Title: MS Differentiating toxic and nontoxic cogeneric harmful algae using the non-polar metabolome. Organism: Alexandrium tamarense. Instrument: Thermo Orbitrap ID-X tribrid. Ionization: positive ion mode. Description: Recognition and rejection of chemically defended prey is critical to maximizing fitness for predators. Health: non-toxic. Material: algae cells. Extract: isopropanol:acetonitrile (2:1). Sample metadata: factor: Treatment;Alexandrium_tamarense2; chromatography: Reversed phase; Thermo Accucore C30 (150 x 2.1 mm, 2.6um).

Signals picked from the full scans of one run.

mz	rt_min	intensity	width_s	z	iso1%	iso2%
609.451	3.61	8.4e5	6	-	-	-
842.593	3.61	5.7e5	7	-	-	-
883.533	3.62	6.5e5	3	-	-	-
907.558	3.62	6.5e5	4	-	-	-
872.604	3.62	5.7e5	8	-	-	-
700.551	3.63	2.1e6	10	1	40	-
654.509	3.63	1.4e6	3	1	46	-
677.475	3.63	6.9e5	5	-	-	-
602.478	3.63	5.7e5	4	-	-	-
748.549	3.64	2.7e6	4	1	45	32
576.466	3.64	2.1e6	4	1	35	-
604.461	3.64	1.8e6	5	1	30	-
747.502	3.64	1.7e6	4	1	49	-
618.513	3.64	1.4e6	4	1	34	-
718.562	3.64	9.7e5	3	1	73	-
890.580	3.64	9.2e5	6	-	-	-
632.528	3.64	8.7e5	4	-	-	-
553.390	3.64	7.6e5	4	-	-	-
770.578	3.64	6.0e5	4	-	-	-
940.515	3.64	5.6e5	4	-	-	-
1495.085	3.65	1.2e6	3	1	81	-
758.614	3.65	7.0e5	4	1	56	-
638.536	3.65	6.7e5	5	-	-	-
966.682	3.66	3.1e6	4	1	68	24
610.504	3.66	1.1e6	5	-	-	-
698.536	3.66	9.4e5	4	1	41	-
726.531	3.66	8.6e5	4	1	56	-
728.583	3.66	6.6e5	10	-	-	-
782.593	3.66	5.6e5	2	1	27	-
703.491	3.66	5.5e5	4	-	-	-
698.499	3.67	1.6e6	4	1	50	-
635.467	3.67	1.5e6	4	1	47	-
889.576	3.67	1.5e6	7	-	-	-
768.578	3.67	8.9e5	4	1	54	-
1203.844	3.67	7.9e5	3	1	63	-
726.567	3.67	7.4e5	5	1	57	-
654.567	3.67	6.0e5	6	1	39	-
1291.909	3.67	5.8e5	3	1	78	-
634.508	3.68	2.7e6	3	1	36	-
786.624	3.68	1.1e6	4	1	53	-
648.523	3.68	1.0e6	3	1	40	-
940.687	3.69	2.3e6	7	1	59	27
569.385	3.69	2.3e6	4	1	37	-
801.607	3.69	1.6e6	3	-	-	-
686.572	3.69	7.6e5	4	1	40	-
717.549	3.69	7.4e5	2	-	-	-
692.525	3.69	7.3e5	4	1	46	-
616.494	3.69	6.9e5	4	1	46	-
692.567	3.70	1.5e6	4	1	31	12
956.631	3.70	1.4e6	4	1	52	14
659.467	3.70	1.2e6	4	1	46	-
914.620	3.70	8.8e5	6	-	-	-
1315.909	3.70	8.4e5	4	1	76	51
641.457	3.70	7.8e5	2	-	-	-
371.316	3.70	7.4e5	11	-	-	-
721.502	3.70	7.2e5	5	1	49	-
669.449	3.70	6.2e5	4	1	49	-
1227.845	3.70	5.9e5	3	1	94	-
865.638	3.71	1.5e6	4	1	62	16
679.491	3.71	1.2e6	8	1	67	-
916.629	3.71	7.0e5	3	1	54	-
954.703	3.71	6.3e5	5	1	45	-
703.505	3.71	1.2e6	4	1	46	65
863.626	3.71	1.1e6	3	1	61	-
1339.909	3.71	9.3e5	3	1	113	58
478.389	3.71	9.2e5	8	1	32	-
592.494	3.71	5.8e5	4	-	-	-
798.588	3.72	4.8e6	7	1	48	-
858.645	3.72	4.2e6	10	1	52	20
924.692	3.72	3.3e6	7	1	55	23
391.284	3.72	1.6e6	11	1	23	-
1149.654	3.72	1.6e6	4	1	61	23
697.423	3.72	8.3e5	4	1	44	-
652.551	3.72	7.7e5	5	1	38	-
818.578	3.72	7.1e5	4	1	52	-
696.489	3.72	5.9e5	6	-	-	-
607.493	3.72	5.5e5	6	-	-	-
629.475	3.72	5.4e5	4	-	-	-
812.544	3.73	1.5e6	4	1	45	16
436.342	3.73	9.5e5	9	-	-	-
766.547	3.74	1.4e6	6	1	48	14
718.562	3.74	1.0e6	7	1	41	16
821.589	3.74	8.3e5	4	-	-	-
717.526	3.75	2.1e6	4	1	36	8
695.486	3.75	1.5e6	8	-	-	-
771.502	3.75	6.9e5	4	1	40	-
701.555	3.75	5.6e5	4	-	-	-
1044.668	3.76	2.6e6	5	1	56	22
792.563	3.76	1.3e6	6	1	54	-
1049.623	3.76	5.7e5	4	1	54	-
838.619	3.77	1.1e6	4	1	53	-
922.677	3.77	8.2e5	5	1	60	-
1243.909	3.78	1.5e6	2	1	82	50
636.520	3.78	7.8e5	4	1	40	-
937.586	3.78	7.1e5	3	1	71	-
655.505	3.78	5.7e5	2	-	-	-
902.614	3.78	5.4e5	3	1	67	-
611.467	3.79	2.8e6	3	1	49	-
593.457	3.79	1.4e6	2	1	38	-
842.650	3.79	1.4e6	4	1	62	-
712.572	3.79	9.2e5	3	1	38	-
834.564	3.79	7.5e5	2	-	-	-
1075.638	3.79	6.7e5	3	1	59	-
881.609	3.80	2.1e6	5	1	64	-
1433.045	3.80	1.5e6	2	1	90	-
717.550	3.80	6.2e5	4	-	-	-
576.462	3.81	3.9e6	4	1	30	-
640.494	3.81	6.8e5	2	-	-	-
805.618	3.82	1.4e6	6	-	-	-
1611.191	3.83	1.3e6	5	1	101	-
739.532	3.83	1.3e6	6	-	-	-
808.098	3.83	9.3e5	6	-	-	-
795.191	3.83	6.9e5	6	-	-	-
173.448	3.83	2.5e6	3	-	-	-
794.202	3.83	1.6e6	6	-	-	-
896.703	3.83	6.4e5	5	-	-	-
800.876	3.83	5.5e5	3	-	-	-
1851.227	3.84	8.6e5	4	-	-	-
687.534	3.84	8.5e5	7	-	-	-
200.277	3.84	6.8e5	3	-	-	-
200.276	3.84	6.3e5	6	-	-	-
1622.181	3.85	1.7e6	6	1	102	95
1609.185	3.85	1.7e6	3	1	113	-
1612.696	3.85	1.4e6	4	-	-	-
738.528	3.86	3.0e6	6	-	-	-
1500.168	3.86	1.7e6	4	1	113	-
807.083	3.86	1.6e6	6	-	-	-
602.478	3.87	1.6e6	6	1	43	-
173.449	3.88	1.7e6	7	-	-	-
1481.069	3.88	1.6e6	4	1	145	-
698.499	3.89	4.6e6	4	1	63	17
744.599	3.89	2.4e6	3	1	46	-
764.544	3.89	1.6e6	4	-	-	-
928.635	3.89	9.4e5	3	-	-	-
661.483	3.90	3.8e6	4	1	44	-
333.242	3.90	1.3e6	4	-	-	-
643.472	3.90	1.3e6	3	-	-	-
940.687	3.90	9.1e5	6	-	-	-
768.578	3.91	1.9e6	4	-	-	-
782.593	3.91	8.6e5	4	-	-	-
769.566	3.92	1.7e6	4	-	-	-
726.531	3.92	1.4e6	3	-	-	-
573.488	3.92	1.3e6	4	1	40	-
1343.940	3.92	1.2e6	3	1	91	50
699.439	3.92	8.0e5	3	-	-	-
929.639	3.92	6.0e5	3	-	-	-
690.509	3.93	3.3e6	4	1	59	13
726.588	3.93	1.1e6	4	1	46	-
939.512	3.93	8.4e5	4	1	49	-
745.502	3.93	7.9e5	4	-	-	-
570.488	3.93	7.1e5	4	1	32	-
588.499	3.94	2.6e6	4	1	40	7
858.645	3.94	1.2e6	7	1	81	22
705.520	3.94	1.2e6	4	-	-	-
852.677	3.94	9.0e5	4	1	74	-
635.503	3.94	5.6e5	4	1	52	-
618.476	3.94	5.2e6	5	1	45	6
768.562	3.94	2.6e6	6	-	-	-
644.546	3.94	2.2e6	6	1	36	-
765.539	3.94	1.0e6	4	1	34	-
862.604	3.94	6.7e5	4	1	51	-
728.604	3.95	6.9e5	6	-	-	-
982.646	3.96	3.2e6	4	1	61	19
839.528	3.96	2.4e6	4	1	50	18
672.577	3.96	1.0e6	4	1	45	-
383.331	3.96	8.2e5	4	1	36	-
734.593	3.96	8.0e5	4	1	42	-
488.431	3.96	8.0e5	4	1	29	-
987.601	3.96	6.4e5	3	1	50	16
649.502	3.96	6.4e5	6	-	-	-
644.492	3.97	1.9e6	5	1	37	7
656.582	3.97	8.0e5	4	-	-	-
471.404	3.97	6.9e5	4	1	32	-
516.462	3.98	9.9e5	3	1	30	-
974.708	3.98	5.7e5	3	1	81	-
904.630	3.99	7.7e5	4	1	55	16
774.549	3.99	5.9e5	5	1	62	-
469.484	4.00	1.6e6	4	1	27	-
498.536	4.00	1.5e6	4	1	34	-
936.991	4.00	1.0e6	3	1	54	19
799.534	4.00	9.3e5	3	1	39	-
678.546	4.00	6.2e5	6	1	46	-
522.597	4.00	5.5e5	4	1	55	-
794.578	4.01	3.2e6	4	1	57	14
470.504	4.01	3.2e6	5	1	34	6
447.428	4.01	1.6e6	4	1	39	-
543.441	4.01	8.0e5	2	-	-	-
659.465	4.02	2.8e6	4	1	40	13
860.588	4.02	1.6e6	4	1	51	14
985.891	4.02	1.2e6	4	1	77	27
882.615	4.02	1.1e6	4	1	54	20
690.530	4.02	1.0e6	7	1	51	-
1061.922	4.02	9.3e5	4	1	57	31
1219.909	4.02	6.0e5	4	1	60	35
633.449	4.03	2.0e6	4	1	43	11
682.541	4.03	1.7e6	6	1	55	12
941.527	4.03	1.4e6	4	1	65	25
815.724	4.03	1.4e6	6	1	57	24
633.507	4.03	1.2e6	5	1	27	-
543.441	4.03	1.1e6	3	1	42	-
